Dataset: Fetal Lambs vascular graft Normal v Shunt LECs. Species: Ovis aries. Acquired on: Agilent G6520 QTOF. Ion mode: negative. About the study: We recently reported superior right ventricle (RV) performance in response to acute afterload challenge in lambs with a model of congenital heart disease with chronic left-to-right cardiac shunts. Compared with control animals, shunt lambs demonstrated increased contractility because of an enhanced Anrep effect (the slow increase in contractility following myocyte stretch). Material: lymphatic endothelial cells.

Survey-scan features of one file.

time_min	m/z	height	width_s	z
7.41	544.964	9.8e2	37	-
7.41	189.000	8.2e2	10	-
7.41	365.021	7.9e2	16	-
7.41	542.972	7.8e2	7	-
7.42	263.994	1.0e3	7	-
7.44	269.247	1.0e3	24	-
7.44	156.955	9.7e2	9	-
7.44	185.151	8.7e2	31	-
7.44	498.877	8.5e2	35	-
7.44	297.154	8.0e2	22	-
7.46	241.216	1.4e3	100	-
7.46	253.025	1.2e3	19	-
7.46	235.181	1.1e3	47	-
7.46	1032.983	9.8e2	120	-
7.46	484.943	8.7e2	25	-
7.46	1186.150	8.4e2	160	-
7.47	176.983	1.1e3	19	-
7.47	255.027	1.0e3	35	-
7.49	232.926	1.5e3	7	-
7.49	293.184	1.2e3	7	-
7.49	258.917	9.4e2	12	-
7.49	210.927	8.5e2	7	-
7.49	253.216	8.0e2	67	-
7.51	232.922	1.5e3	9	-
7.52	180.999	1.3e3	13	-
7.52	121.033	1.3e3	46	-
7.52	1008.027	1.3e3	189	-
7.52	297.150	1.2e3	22	-
7.54	984.998	1.3e3	26	-
7.54	164.999	1.2e3	13	-
7.56	280.236	1.5e3	68	-
7.56	137.021	1.0e3	14	-
7.57	243.968	1.5e3	160	-
7.57	412.842	1.2e3	25	-
7.57	176.927	9.8e2	25	-
7.57	365.017	9.7e2	7	-
7.57	783.004	7.9e2	87	-
7.59	295.228	1.2e3	68	-
7.59	406.864	1.1e3	48	-
7.59	286.978	8.6e2	29	-
